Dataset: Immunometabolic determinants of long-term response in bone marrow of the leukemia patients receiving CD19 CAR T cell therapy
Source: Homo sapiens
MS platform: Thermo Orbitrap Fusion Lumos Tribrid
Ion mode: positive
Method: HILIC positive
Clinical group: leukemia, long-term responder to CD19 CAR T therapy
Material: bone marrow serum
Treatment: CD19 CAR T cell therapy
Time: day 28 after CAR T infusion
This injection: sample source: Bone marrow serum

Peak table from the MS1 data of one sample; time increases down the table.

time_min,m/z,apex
4.92,372.3107,6.2e5
4.92,130.0864,1.9e5
4.92,87.0917,1.8e5
4.92,119.0854,1.7e5
4.92,257.3035,1.6e5
4.93,370.2951,1.8e6
4.93,74.0600,8.5e5
4.93,198.1852,2.2e5
4.93,172.1332,2.2e5
4.94,139.1229,1.1e6
4.94,274.2741,4.2e5
4.94,264.1760,2.0e5
4.95,161.0709,4.5e5
4.95,80.0495,2.4e5
4.95,107.0855,1.7e5
4.95,388.2542,1.7e5
4.96,81.0447,1.5e6
4.96,335.2793,3.4e5
4.96,675.5432,3.3e5
4.96,200.9966,2.1e5
4.96,332.1493,1.9e5
4.96,103.1310,1.7e5
4.97,176.0707,4.0e5
4.98,371.2985,4.4e5
4.98,427.1671,3.8e5
4.98,186.2217,2.6e5
4.99,102.1277,1.5e6
4.99,97.0396,1.5e6
4.99,176.1281,3.5e5
4.99,759.5725,2.5e5
4.99,343.2951,1.9e5
5.00,109.0760,2.0e5
5.01,256.2999,6.6e5
5.01,482.4047,1.8e5
5.02,81.0447,1.3e6
5.02,416.2641,3.2e5
5.02,464.2827,3.1e5
5.02,152.0473,2.8e5
5.02,212.1646,2.2e5
5.02,782.5680,2.2e5
5.02,74.0979,2.1e5
5.02,388.2543,1.8e5
5.02,277.1548,1.7e5
5.03,102.1277,1.5e6
5.03,178.2872,1.0e6
5.03,97.0760,9.8e5
5.03,496.3743,7.9e5
5.03,352.3059,4.2e5
5.03,90.0549,2.6e5
5.04,504.3434,2.2e5
5.05,111.0916,4.0e5
5.05,456.4049,2.8e5
5.05,294.2065,2.0e5
5.05,196.1808,1.7e5
5.06,368.2794,1.6e6
5.06,476.3733,3.6e5
5.06,305.2688,3.2e5
5.06,299.1620,2.2e5
5.06,494.3594,2.0e5
5.06,302.1965,1.7e5
5.07,130.1590,1.3e6
5.07,454.3890,7.6e5
5.07,300.2018,2.6e5
5.07,153.1386,2.6e5
5.07,509.3423,2.1e5
5.07,150.1125,1.9e5
5.07,178.1227,1.9e5
5.07,308.2797,3.3e5
5.07,453.3770,2.7e5
5.07,507.3638,2.5e5
5.07,277.1911,2.4e5
5.07,272.1504,1.6e5
5.08,464.3134,3.4e5
5.08,572.3694,3.0e5
5.08,99.0917,2.5e5
5.08,225.1347,1.8e5
5.08,101.0597,1.6e5
5.09,102.1277,1.5e6
5.09,156.1131,7.0e5
5.09,75.0997,6.4e5
5.09,230.2479,3.0e5
5.09,140.0019,2.4e5
5.10,122.0964,1.2e6
5.10,481.3483,9.1e5
5.10,452.3733,8.3e5
5.10,302.2150,3.8e5
5.10,224.1758,2.3e5
5.10,116.0706,1.6e5
5.11,166.0723,1.4e6
5.11,450.3576,1.2e6
5.11,82.0525,3.2e5
5.11,157.1699,2.5e5
5.12,548.3696,3.9e5
5.12,196.1444,3.6e5
5.12,219.1745,3.1e5
5.12,538.3864,2.4e5
5.13,83.0603,1.8e6
5.13,226.0824,9.4e5
5.13,438.2981,4.9e5
5.13,238.1915,2.1e5
5.13,319.2846,2.0e5
5.14,344.2795,1.7e6
5.14,330.2640,4.8e5
5.14,366.2633,4.3e5
5.14,566.3216,3.1e5
5.16,414.3579,7.8e5
5.16,131.0922,2.2e5
5.17,112.0505,7.0e5
5.17,108.0808,5.4e5
5.17,242.2227,4.7e5
5.17,701.5593,2.8e5
5.17,262.1439,2.7e5
5.18,412.3424,3.4e5
5.18,299.1619,2.9e5
5.18,352.3212,1.9e5
5.19,422.3267,1.8e6
5.19,192.1746,4.4e5
5.20,466.3283,2.8e5
5.21,83.0603,1.7e6
5.21,496.4069,5.0e5
5.22,785.6521,1.6e6
5.22,787.6654,8.7e5
5.22,533.2550,4.9e5
5.22,174.1026,3.9e5
5.22,157.1699,2.4e5
5.23,511.3586,1.6e6
5.23,394.2951,1.1e6
5.23,759.6357,8.8e5
5.23,510.3911,7.3e5
5.23,396.3108,6.5e5
5.23,386.3267,5.5e5
5.23,496.2726,5.1e5
5.23,783.6372,4.5e5
5.23,177.1387,4.1e5
5.24,358.2953,8.2e5
5.24,582.4237,6.8e5
5.24,199.0826,4.3e5
5.24,124.3352,3.3e5
5.25,757.6211,1.3e6
5.25,727.5746,9.0e5
5.25,181.0721,4.6e5
5.26,496.4194,4.0e5
5.26,512.3620,3.7e5
5.27,580.4080,5.1e5
5.28,313.1550,1.9e6
5.28,248.1700,7.2e5
5.28,717.5911,6.3e5
5.28,114.0913,3.6e5
5.29,78.1748,4.8e5
5.29,266.1387,3.6e5
5.29,78.1761,3.4e5
5.30,496.2848,9.8e5
5.31,689.5592,1.7e6
5.31,555.3960,1.6e6
5.31,330.2464,7.7e5
5.31,496.4072,6.3e5
5.31,175.0866,5.6e5
5.31,124.3374,3.7e5
5.32,315.2361,1.6e6
5.32,534.2955,5.1e5
5.32,192.1748,2.7e5
5.33,673.5276,1.1e6
5.33,338.2325,5.0e5
5.33,196.1445,4.2e5
5.33,165.1134,3.8e5
5.34,120.0808,1.1e6
5.34,480.3085,1.0e6
5.34,366.2637,9.6e5
5.34,330.2639,7.3e5
5.34,112.0586,7.2e5
5.34,533.2546,4.6e5
5.34,312.1152,3.1e5
5.34,112.0756,3.1e5
5.34,95.0604,3.0e5
5.34,585.2700,2.9e5
5.34,137.1073,2.7e5
5.34,147.0805,1.9e5
5.35,82.0525,4.1e5
5.35,145.0760,3.5e5
5.35,196.1808,3.4e5
5.35,313.2739,3.0e5
5.35,182.1653,2.3e5
5.35,180.0879,2.2e5
5.35,160.0798,2.0e5
5.36,224.1759,1.6e5
5.37,312.1306,4.3e5
5.37,414.3217,2.7e5
5.37,371.3268,1.9e5
5.38,494.3605,1.4e6
5.38,502.2925,1.1e6
5.38,312.2172,8.5e5
5.38,526.2922,5.7e5
5.38,221.0921,3.5e5
5.38,130.0651,3.2e5
5.38,228.0197,2.9e5
5.38,90.0549,2.2e5
5.38,200.9966,1.8e5
5.39,340.2482,1.4e6
5.39,502.3268,5.0e5
5.39,479.2963,4.9e5
